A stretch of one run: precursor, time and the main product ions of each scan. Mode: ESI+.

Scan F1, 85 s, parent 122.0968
105.0695(1000)
103.0540(814)
77.0383(650)
79.0525(422)
104.0546(209)
105.0440(186)
91.0530(162)
106.0724(148)
80.0548(130)
95.0510(115)
93.0713(74)
106.0444(64)
108.0429(62)
81.9366(57)
117.9612(51)

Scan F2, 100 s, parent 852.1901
229.1548(1000)
231.1700(524)
622.0254(487)
86.0960(382)
232.1733(127)
230.1577(124)
87.1001(90)
279.1419(78)
324.1751(68)
460.1866(63)
701.2565(61)
421.3841(60)
500.2711(59)
578.9456(57)
646.8265(56)
654.2806(54)
717.0470(53)
336.1100(52)
729.1351(52)
287.8868(51)
430.2156(51)
498.6658(51)

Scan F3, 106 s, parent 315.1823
130.0657(1000)
169.0980(604)
315.1870(550)
298.1532(507)
112.0879(338)
120.0807(332)
84.0810(220)
86.0971(197)
129.0988(186)
229.9955(163)
86.0585(156)
143.1160(146)
173.0678(137)
170.1014(131)
186.1225(131)
143.0821(129)
248.9013(127)
170.0606(118)
268.1186(118)
210.1151(110)
144.1055(108)
167.0823(108)

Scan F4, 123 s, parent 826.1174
622.0287(1000)
188.0706(380)
623.0325(143)
205.0979(89)
189.0764(78)
146.0609(37)
206.1014(25)
624.0344(21)
395.9724(21)
540.0048(21)

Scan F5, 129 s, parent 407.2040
188.0699(1000)
146.0607(227)
244.1182(197)
309.1817(118)
205.0979(117)
226.1087(105)
165.0634(85)
245.1135(84)
262.1357(78)
159.0907(68)
187.1089(63)
263.1413(59)
286.1565(47)
96.0411(45)
287.0517(43)
288.0526(43)
350.9707(43)
128.1060(42)
305.0457(42)
225.1801(40)
303.1067(40)
213.1335(39)

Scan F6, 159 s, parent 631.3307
422.2026(1000)
337.1871(560)
266.1101(480)
365.1854(432)
423.2130(309)
329.1945(266)
116.0690(256)
364.1876(238)
394.2086(234)
338.1861(192)
314.1747(152)
254.1517(142)
271.1004(141)
629.3506(125)
172.0790(123)
446.2073(117)
395.2196(116)
530.2420(116)
284.1572(114)
130.0471(111)
270.1448(111)
259.0952(110)

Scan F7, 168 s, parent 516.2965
116.0699(1000)
102.0514(270)
110.0714(214)
173.0943(201)
321.1587(188)
403.2278(181)
456.2567(175)
183.1488(166)
461.2830(160)
251.1571(156)
343.1635(149)
345.0910(149)
457.2327(149)
454.2274(134)
85.0856(130)
87.0970(130)
459.0028(130)
184.1582(127)
411.6580(123)
111.0779(121)
187.1455(121)
313.6838(121)

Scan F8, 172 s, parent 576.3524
229.1569(1000)
185.1644(845)
187.1076(793)
213.1590(392)
116.0691(352)
230.1546(282)
86.0945(278)
416.1643(222)
169.1393(199)
405.2305(195)
270.1810(189)
213.0851(170)
526.8152(161)
495.2611(127)
458.1807(123)
262.7905(121)
357.2302(121)
571.2697(121)
186.1660(117)
302.1481(116)
471.7703(114)
344.1889(112)

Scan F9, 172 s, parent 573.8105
229.1556(1000)
116.0716(812)
185.1645(804)
187.1067(596)
215.1042(393)
86.0975(248)
218.1339(167)
365.1832(167)
230.1557(160)
213.1573(158)
376.2090(149)
390.8122(149)
571.3167(147)
478.2337(135)
527.3271(135)
251.1469(133)
326.2213(131)
110.0722(129)
302.0948(124)
460.2562(122)
427.1910(118)
335.0959(117)

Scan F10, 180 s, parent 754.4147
229.1571(1000)
624.8754(542)
625.3838(502)
230.1122(447)
744.9287(438)
197.1299(428)
437.2087(419)
169.1317(364)
259.0935(276)
86.0990(210)
686.3820(194)
258.1060(175)
470.2725(175)
455.2086(159)
745.4265(158)
409.2062(154)
568.3016(154)
625.3304(152)
189.0895(146)
567.3157(144)
511.3107(142)
303.0924(140)

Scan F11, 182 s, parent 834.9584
292.1310(1000)
421.1713(962)
834.9532(729)
136.0752(689)
229.1573(622)
625.3875(430)
169.1337(355)
617.2908(319)
181.0961(311)
624.8752(303)
86.0949(236)
730.3785(198)
197.1299(163)
422.1676(151)
720.8895(143)
686.3970(131)
731.3986(127)
310.2095(124)
690.4195(123)
618.3026(119)
133.0531(117)
787.3914(117)

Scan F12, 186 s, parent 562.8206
245.1122(1000)
342.1792(295)
120.0797(242)
455.2661(218)
427.2702(189)
376.2493(172)
274.1281(167)
171.1507(162)
293.0936(160)
441.9531(157)
363.2367(140)
372.9290(140)
306.0910(138)
182.0318(133)
362.8919(128)
557.2468(128)
234.0822(126)
259.0643(126)
305.6810(126)
492.5437(126)
129.1356(123)
226.1571(123)

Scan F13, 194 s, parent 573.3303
229.1541(1000)
230.1530(157)
121.0677(134)
115.9511(126)
172.0239(114)
432.0948(106)
434.0598(102)
418.0211(100)
377.9322(98)
447.3399(98)
250.0613(96)
395.1262(96)
436.2341(96)
488.6702(96)
235.0646(94)
507.2966(94)
101.0734(90)
104.1072(88)
158.9065(88)
529.4540(88)
340.9331(86)
486.1520(84)

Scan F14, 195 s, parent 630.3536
229.1552(1000)
187.1089(223)
189.0864(112)
81.0463(78)
344.9721(78)
459.7419(76)
244.0924(73)
388.0609(69)
580.6987(69)
420.4322(68)
533.3712(67)
344.1444(66)
478.2910(66)
363.0186(63)
239.1459(60)
86.0970(58)
204.0045(58)
283.1660(58)
505.1386(58)
529.8779(58)
365.0462(57)
302.1477(56)

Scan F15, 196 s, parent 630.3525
229.1552(1000)
187.1068(205)
215.1016(82)
110.0718(64)
230.1578(62)
251.1502(54)
571.2753(46)
188.1109(42)
543.2812(35)
458.1831(32)
607.3118(28)
494.2361(27)
223.1576(25)
231.1679(23)
226.0828(22)
86.0956(20)

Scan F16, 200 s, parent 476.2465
476.2471(1000)
86.0948(262)
160.0461(158)
274.1917(156)
349.0019(156)
310.9434(144)
175.9884(137)
210.1496(135)
281.0839(132)
309.2888(132)
126.0443(125)
432.1772(125)
218.0977(123)
82.0638(118)
325.1061(118)
336.9146(118)
100.9533(111)
348.1566(109)
376.0172(109)
376.9095(109)
130.0635(104)
207.1051(104)

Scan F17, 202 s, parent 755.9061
755.9039(1000)
699.8619(91)
110.0689(89)
699.3989(59)
636.8856(56)
231.1700(53)
239.0708(53)
235.1468(52)
408.9459(52)
84.0787(51)
413.2391(51)
626.4960(51)
336.1279(49)
333.0588(48)
641.8323(48)
437.2134(47)
480.3136(47)
580.9819(47)
725.8947(46)
391.8120(45)
573.9048(45)
444.9966(44)

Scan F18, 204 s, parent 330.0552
156.0106(1000)
154.0610(689)
311.0757(537)
177.0508(347)
108.0439(332)
174.9648(295)
327.0370(295)
230.9855(284)
240.0115(274)
230.0813(263)
287.1714(263)
213.0491(258)
109.0475(253)
127.0478(237)
209.9819(237)
81.0676(232)
257.9022(232)
304.9860(232)
313.0666(232)
214.0762(221)
147.0305(216)
244.0658(216)

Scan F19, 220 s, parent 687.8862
187.1069(1000)
342.2380(964)
183.1528(868)
211.1442(567)
215.1039(450)
251.1494(406)
110.0698(348)
245.1874(274)
115.0818(202)
458.2522(191)
502.7753(185)
343.2383(183)
565.7999(178)
188.1102(176)
480.2696(174)
680.3536(159)
132.1012(157)
681.3163(155)
86.0939(153)
565.3005(153)
526.7929(149)
550.9902(146)

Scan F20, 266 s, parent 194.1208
135.0440(1000)
107.0478(382)
136.0452(207)
194.1184(127)
162.9025(114)
149.1046(113)
151.0480(84)
137.0407(73)
100.0775(71)
113.9473(68)
141.9741(64)
177.9730(58)
108.0536(56)
122.0825(53)
170.9106(53)
129.9463(51)
171.9138(51)
173.0274(49)
81.0680(48)
106.8728(48)
79.9801(47)
131.0701(47)

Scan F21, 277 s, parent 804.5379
804.5446(1000)
84.0444(191)
237.1147(181)
257.8820(156)
783.1269(148)
527.0333(146)
624.8161(135)
575.0995(132)
577.9713(132)
191.0698(127)
210.0797(124)
607.9314(124)
307.0899(116)
426.4876(113)
567.6414(108)
431.1103(105)
713.1429(105)
194.8845(102)
674.9590(100)
150.0897(97)
250.1514(97)
678.6519(97)

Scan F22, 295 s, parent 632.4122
355.2637(1000)
373.2746(209)
356.2671(204)
465.2516(200)
447.2424(105)
431.2776(93)
374.2756(86)
483.2595(71)
466.2526(60)
337.2509(52)
357.2662(50)
428.2713(43)
419.2651(30)
437.2733(26)
448.2456(24)
429.2342(22)
432.2810(20)

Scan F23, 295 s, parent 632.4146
355.2633(1000)
465.2512(397)
447.2405(307)
356.2668(275)
431.2764(236)
373.2753(230)
483.2596(87)
466.2556(76)
245.1597(48)
428.2654(48)
448.2358(43)
484.2657(40)
432.2740(40)
410.2586(34)
437.2743(33)
319.2363(33)
419.2691(32)
374.2739(32)
429.2296(31)
145.0995(30)
337.2388(30)
401.7568(30)

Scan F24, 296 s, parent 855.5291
855.5253(1000)
465.2520(692)
447.2449(688)
373.2712(188)
355.2658(180)
466.2592(161)
651.3900(153)
453.2658(114)
431.2645(100)
432.2911(70)
415.2356(67)
326.9919(55)
667.1418(55)
483.2632(53)
689.8541(51)
286.1021(50)
681.1948(49)
633.3818(47)
506.3026(46)
647.7355(44)
728.8171(44)
719.3444(42)

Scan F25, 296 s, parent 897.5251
489.2362(1000)
491.2349(364)
490.2383(272)
453.2585(192)
431.2789(171)
80.9478(121)
855.5281(101)
355.2608(89)
856.5250(73)
373.2762(62)
374.2776(43)
171.1156(39)
492.2275(39)
693.4023(37)
643.3739(37)
454.2639(35)
871.5124(33)
448.7156(32)
447.2398(32)
529.2928(32)
76.0417(31)
551.2332(31)

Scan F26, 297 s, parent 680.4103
355.2635(1000)
373.2715(477)
356.2679(334)
465.2568(269)
447.2401(115)
337.2538(101)
428.2687(98)
623.9109(98)
623.4062(92)
374.2793(91)
466.2570(87)
431.2700(85)
483.2680(75)
357.2753(74)
545.2130(74)
447.1985(73)
632.9204(68)
410.2583(59)
437.2739(58)
633.4219(56)
614.0165(53)
651.8866(51)

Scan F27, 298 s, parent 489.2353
431.2783(1000)
465.2562(479)
447.2416(347)
453.2632(287)
454.2716(212)
433.2376(184)
411.2220(172)
432.2818(172)
434.2471(156)
483.2650(156)
149.0939(131)
179.0391(131)
466.2573(129)
456.7415(128)
199.1497(121)
217.9726(118)
279.2681(118)
80.9484(111)
356.2699(99)
355.2648(98)
448.2392(96)
109.1016(90)

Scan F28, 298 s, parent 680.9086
355.2636(1000)
373.2805(292)
651.8871(171)
356.2693(152)
431.2784(147)
623.4152(143)
410.2613(115)
374.2692(87)
447.2372(87)
272.2553(85)
465.2690(84)
614.9310(84)
448.2361(82)
411.2542(71)
627.7644(71)
437.2749(69)
274.1055(68)
460.2476(64)
632.3973(64)
423.1732(62)
565.1644(62)
419.2703(61)

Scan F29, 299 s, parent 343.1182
343.1197(1000)
313.0709(826)
299.0948(582)
282.0912(370)
328.0928(302)
310.0883(278)
283.0908(259)
327.0816(244)
281.0888(222)
170.0702(174)
297.0788(157)
163.0966(147)
203.0999(133)
132.0889(126)
235.8416(126)
339.0003(123)
101.0586(118)
150.0323(116)
260.0834(114)
326.8900(111)
120.0798(104)
305.7339(104)

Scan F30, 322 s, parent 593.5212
308.2558(1000)
319.8265(164)
398.9180(162)
229.1086(151)
333.9300(144)
591.2476(136)
500.6691(134)
262.8639(129)
351.0299(129)
520.4989(124)
522.0119(124)
334.8593(111)
546.2015(111)
115.9567(109)
340.8730(106)
372.9789(106)
297.0558(104)
304.9977(101)
492.6526(101)
209.9309(99)
511.0572(99)
511.8506(99)

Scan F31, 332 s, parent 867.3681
453.1693(1000)
454.1733(434)
455.1674(172)
438.2068(59)
285.0100(52)
506.9664(52)
713.6756(46)
844.9183(46)
545.7333(43)
453.8707(40)
493.1454(40)
608.4062(40)
663.9675(39)
691.4752(39)
345.8505(38)
104.1072(37)
199.1079(37)
678.1932(37)
687.0038(37)
437.2036(35)
196.9989(34)
651.9735(34)

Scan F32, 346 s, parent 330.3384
330.3391(1000)
312.3242(262)
106.0888(165)
174.9851(149)
241.0058(140)
265.9084(136)
295.8933(136)
310.8115(127)
288.2744(118)
178.8942(113)
217.0039(111)
225.8187(111)
269.2432(111)
206.9343(109)
285.0945(109)
168.8751(106)
265.2369(106)
304.8927(102)
271.8441(100)
166.0302(97)
172.8924(91)
258.1146(88)

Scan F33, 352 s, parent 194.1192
135.0447(1000)
107.0472(466)
184.9399(136)
97.9358(90)
147.0937(88)
152.9536(85)
97.9911(83)
102.8846(76)
103.0575(74)
109.9598(73)
111.9266(73)
109.9275(71)
180.9109(64)
102.9675(62)
160.9147(62)
136.0460(59)
172.9922(57)
170.9132(52)
172.9548(48)

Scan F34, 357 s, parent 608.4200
357.2794(1000)
358.2814(257)
449.2558(239)
431.2484(173)
467.2672(139)
450.2610(60)
412.2745(48)
432.2520(43)
359.2820(36)
195.1358(36)
175.1478(33)
608.4208(33)
339.2665(31)
468.2719(26)
394.2628(25)
599.4204(25)
215.1811(24)
247.1699(23)
275.2037(22)
163.1484(22)
412.7729(22)
403.2681(21)

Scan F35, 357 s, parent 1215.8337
823.5390(1000)
824.5427(471)
825.5446(124)
431.2563(60)
826.5541(28)

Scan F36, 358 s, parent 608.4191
357.2780(1000)
358.2820(329)
449.2577(233)
467.2673(154)
431.2514(115)
412.2762(60)
450.2614(60)
359.2855(51)
221.1519(46)
412.7741(38)
215.1776(37)
339.2707(34)
599.9107(34)
468.2784(33)
135.1145(33)
195.1366(32)
432.2523(31)
394.2650(29)
451.2613(29)
167.1068(27)
229.1987(26)
413.2306(25)

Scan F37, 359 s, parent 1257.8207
473.2396(1000)
475.2365(333)
474.2439(222)
476.2403(73)
865.5299(51)
867.5267(45)
829.5547(43)
866.5322(39)
437.2697(30)

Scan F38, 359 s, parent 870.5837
478.2929(1000)
337.2737(756)
479.2949(418)
460.2817(334)
338.2771(242)
475.2395(207)
216.0615(79)
306.2787(70)
474.2489(65)
438.2630(55)
337.2139(54)
473.2393(53)
173.0211(44)
445.1986(41)
839.5121(41)
417.2318(39)
446.1606(37)
134.1037(36)
471.7267(36)
423.2487(35)
640.8601(33)
477.2401(32)

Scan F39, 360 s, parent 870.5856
337.2738(1000)
478.2936(994)
460.2827(338)
338.2799(293)
475.2385(235)
479.2931(205)
461.2821(204)
473.2413(165)
474.2453(154)
216.0645(132)
306.2847(115)
480.2829(109)
357.2812(97)
437.2640(94)
307.2788(79)
476.2983(76)
676.3759(71)
339.2780(66)
417.2474(65)
155.0121(64)
635.3772(63)
627.3876(59)

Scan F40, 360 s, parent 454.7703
415.2820(1000)
357.2775(706)
416.2848(347)
433.2866(144)
449.2600(141)
358.2786(70)
431.2553(69)
147.1175(60)
421.2609(53)
161.1299(51)
215.1799(48)
417.2858(43)
434.2944(42)
133.9707(40)
175.1472(38)
237.9212(37)
211.1491(34)
415.2342(34)
184.0730(34)
247.1687(34)
435.2809(34)
444.0988(34)

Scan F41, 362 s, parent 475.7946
280.1495(1000)
431.2447(852)
184.0751(761)
449.2549(690)
415.2806(580)
337.2717(568)
413.2348(549)
437.2718(455)
104.1061(432)
289.1549(432)
319.1888(343)
80.9460(284)
450.2575(279)
474.2139(230)
473.1943(228)
337.2039(225)
433.2976(221)
473.2450(181)
271.1430(174)
253.9949(171)
272.1430(169)
135.1186(167)

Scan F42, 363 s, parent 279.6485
184.0735(1000)
112.9913(313)
104.1058(205)
136.9296(196)
240.1020(170)
190.9623(140)
81.0693(129)
162.9462(127)
86.0948(126)
131.0018(108)
95.0843(96)
149.0118(91)
198.9673(86)
244.0231(82)
158.0398(74)
216.9780(74)
225.1353(73)
210.9687(70)
125.0007(63)
98.9791(56)
154.9411(53)
151.0734(49)

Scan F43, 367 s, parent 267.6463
186.2243(1000)
184.8846(917)
168.9235(900)
220.9271(867)
156.8900(833)
135.0976(817)
252.1394(817)
142.9985(800)
162.9469(767)
179.0194(700)
206.1087(683)
93.0641(650)
136.0666(650)
206.0892(650)
81.0670(633)
172.9539(633)
144.0617(617)
234.9922(567)
136.9292(550)
216.9765(550)
205.0014(533)
228.9794(533)

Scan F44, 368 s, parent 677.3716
677.3729(1000)
104.1111(177)
581.1232(170)
248.8558(165)
446.9904(155)
515.3260(147)
352.9931(137)
455.0805(137)
621.7709(137)
87.1016(132)
249.1252(130)
516.3448(127)
552.9568(122)
357.2383(120)
617.1819(117)
214.0142(115)
375.9865(115)
237.1463(112)
295.8999(105)
531.1859(105)
239.8601(102)
538.5265(102)

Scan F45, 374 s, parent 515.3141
459.2481(1000)
104.1075(429)
313.2745(146)
460.2530(124)
146.9815(91)
86.0952(57)
478.3368(46)
314.2809(35)
478.2553(30)
164.9900(24)
485.7818(24)
479.3305(23)

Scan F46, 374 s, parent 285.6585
184.0779(1000)
131.0000(683)
215.1404(519)
270.2323(481)
185.0413(462)
112.9904(443)
115.9616(404)
273.9975(404)
165.0296(394)
86.0952(385)
149.0007(385)
180.9619(385)
256.8902(375)
276.0515(365)
284.0226(365)
95.0875(356)
193.0544(337)
193.9623(337)
203.1311(298)
243.1372(298)
226.1035(289)
161.1306(260)

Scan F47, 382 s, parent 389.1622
247.0467(1000)
323.0770(662)
287.0562(630)
229.0352(312)
211.0188(302)
305.0619(276)
91.0534(238)
230.0368(185)
212.0265(164)
248.0459(154)
249.0461(154)
231.0320(133)
288.0571(130)
283.1183(102)
169.1068(97)
172.0187(93)
213.0496(93)
199.0554(92)
323.2176(76)
287.0129(73)
311.1891(71)
357.2025(67)

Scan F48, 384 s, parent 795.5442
795.5417(1000)
184.0750(129)
219.1387(114)
313.0364(112)
104.1073(95)
758.1456(95)
515.2138(91)
301.1264(85)
271.1723(76)
385.1747(76)
477.1822(76)
526.2704(76)
400.3908(74)
208.9815(72)
227.0941(72)
263.1208(72)
408.0198(72)
539.3115(72)
594.0748(72)
373.2737(70)
599.9818(70)
627.0762(70)

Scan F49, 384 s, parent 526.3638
383.3329(1000)
184.0738(316)
384.3352(280)
142.0249(204)
104.1078(159)
367.3353(109)
185.0723(98)
159.1186(97)
125.0009(83)
114.0944(57)
79.0548(50)
86.0986(47)
143.0299(47)
383.2856(45)
523.3481(45)
145.0991(44)
368.3344(44)
523.3757(44)
161.1391(41)
149.1187(39)
229.2019(39)
286.7919(39)

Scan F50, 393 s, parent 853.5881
853.5945(1000)
582.9965(117)
184.0742(109)
336.1931(81)
792.5575(71)
578.5351(69)
533.2101(67)
217.0960(65)
461.3705(65)
776.4815(62)
782.4792(59)
794.6050(59)
383.2471(58)
550.8075(58)
286.9932(55)
254.8977(52)
489.2869(52)
670.6487(52)
693.2858(52)
531.2928(51)
306.9083(49)
437.1694(49)

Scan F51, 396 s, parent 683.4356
683.4370(1000)
413.9527(150)
441.3011(142)
565.2057(129)
589.0858(119)
184.0766(108)
524.2500(106)
391.1811(104)
487.2739(102)
351.1598(100)
489.2910(95)
597.3324(95)
164.0079(93)
446.2876(93)
539.5750(91)
288.9675(89)
404.2087(89)
539.5341(89)
599.3425(85)
601.0713(85)
269.1136(83)
557.3024(83)

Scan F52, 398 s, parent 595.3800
595.3828(1000)
331.2198(115)
317.2078(113)
527.3826(103)
193.0813(96)
400.1134(89)
363.1855(87)
408.9597(81)
324.1827(79)
171.0647(77)
433.1682(75)
555.3864(75)
592.3162(74)
168.0666(72)
137.0561(70)
90.9724(68)
580.3960(68)
197.0618(67)
432.2910(67)
409.2964(65)
415.0245(63)
388.0855(62)

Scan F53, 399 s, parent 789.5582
184.0749(1000)
789.5609(686)
125.0012(179)
185.0784(131)
130.9663(108)
341.2191(95)
730.7324(85)
448.8185(83)
785.5337(76)
454.3874(71)
306.0428(70)
349.2057(63)
370.1475(63)
564.9735(63)
507.4138(61)
490.0644(60)
200.9525(57)
590.2473(57)
527.2120(53)
226.9507(50)
321.2483(50)
359.2825(50)

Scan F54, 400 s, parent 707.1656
184.0732(1000)
566.5508(392)
707.1609(188)
567.5537(118)
104.1053(74)
185.0753(61)
568.5516(48)
341.3308(46)
548.5260(38)
340.3235(38)
548.5593(35)
257.0430(30)
566.4575(26)
105.1112(25)
217.0985(25)
404.9223(24)
187.0736(24)
415.1031(23)
502.4875(23)
697.4424(23)
430.0847(22)
196.1372(21)

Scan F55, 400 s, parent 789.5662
184.0731(1000)
789.5662(485)
125.0027(60)
185.0804(46)
415.2818(37)
523.4554(36)
375.2525(35)
645.2354(34)
325.0223(32)
729.3644(32)
326.8192(29)
86.0969(28)
223.1006(28)
283.2814(28)
118.9636(27)
584.0089(27)
687.4275(27)
787.5833(27)
186.0783(27)
343.2235(27)
327.2223(26)
388.0516(26)

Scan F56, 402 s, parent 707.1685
184.0733(1000)
707.1681(609)
566.5522(244)
567.5547(85)
86.0971(53)
185.0756(33)
340.3213(32)
124.9992(29)
357.0728(29)
355.0780(24)
99.0842(22)
136.0590(22)
178.1625(22)
285.0156(22)
213.0132(22)
299.2343(22)
166.0654(22)
398.1682(21)
417.2531(21)
456.8571(21)
83.0864(20)
174.9616(20)

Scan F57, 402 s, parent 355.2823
355.2816(1000)
119.0522(229)
149.1326(135)
215.1849(131)
109.1028(125)
99.0244(117)
203.1832(117)
102.0374(103)
316.2795(101)
95.0848(99)
97.0452(97)
123.0783(97)
126.0858(97)
219.0397(95)
287.7268(89)
105.0698(87)
115.0587(86)
139.0915(86)
185.8884(86)
83.0883(83)
301.2140(83)
87.0256(81)

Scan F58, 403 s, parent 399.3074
399.3074(1000)
298.2767(455)
184.8878(225)
252.2654(186)
159.0175(118)
213.0436(105)
171.0110(101)
287.1537(101)
142.1263(94)
333.2132(92)
169.0087(90)
235.0779(88)
239.8400(83)
262.8629(83)
264.0467(83)
241.0935(81)
265.2713(81)
198.0208(79)
128.9565(77)
299.2253(77)
321.9516(74)
259.0750(72)

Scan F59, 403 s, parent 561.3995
561.3949(1000)
559.4836(93)
146.9845(77)
559.1372(77)
559.5929(72)
559.5135(69)
397.9902(68)
473.2978(61)
201.0472(60)
408.0739(56)
86.0954(55)
251.1342(53)
517.4235(53)
266.1743(50)
184.0753(49)
559.3636(48)
135.9674(46)
527.3514(46)
209.0826(45)
232.9742(45)
460.2933(44)
146.0927(43)

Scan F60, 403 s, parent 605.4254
605.4200(1000)
467.3756(369)
184.0786(273)
109.0997(205)
276.8248(141)
309.1041(126)
205.9888(121)
273.0953(121)
457.2448(121)
350.2686(119)
123.0202(116)
128.9504(116)
602.4561(111)
603.4503(111)
200.0102(109)
602.3646(109)
249.8904(106)
282.9743(106)
351.7232(104)
227.1377(99)
529.8710(99)
602.4113(99)

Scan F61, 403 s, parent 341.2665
341.2711(1000)
125.0967(173)
128.1079(160)
95.0846(126)
294.1593(105)
97.1012(101)
81.0692(100)
154.1275(98)
169.1369(97)
97.0642(84)
83.0867(78)
139.1110(68)
111.1173(67)
126.0977(64)
198.2257(64)
140.1552(62)
167.1434(62)
123.1161(61)
269.1378(61)
297.2982(61)
121.1008(58)
245.1994(58)

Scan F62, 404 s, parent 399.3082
399.3047(1000)
298.2716(178)
191.1171(128)
115.9610(126)
184.0869(118)
184.8885(118)
171.0128(112)
299.2712(110)
94.0649(108)
96.9955(101)
184.0664(95)
204.0480(93)
264.2650(83)
296.2961(83)
334.1645(83)
239.1096(81)
297.2327(81)
276.0362(77)
214.0548(75)
169.0512(64)
290.9249(62)
125.0023(58)

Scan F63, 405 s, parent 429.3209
429.3201(1000)
90.9763(178)
213.0464(131)
84.0466(114)
178.9989(109)
257.0813(97)
315.2328(97)
152.0268(90)
185.1508(90)
355.2627(90)
111.1142(88)
193.0867(86)
101.0684(77)
292.0810(77)
121.1039(73)
226.9496(69)
272.0338(69)
343.2283(69)
194.0404(67)
427.2912(67)
301.0208(62)
132.9898(60)

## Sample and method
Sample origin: Bacteroides dorei
MS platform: maXis
Run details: medium: fecal culture medium with bile salts; extract: methanol; strain: Bacteroides dorei CL02T00C15; method: polar C18 reverse phase, positive ESI, maXis Q-ToF; time: 72 h anaerobic incubation; material: bacterial culture
Title: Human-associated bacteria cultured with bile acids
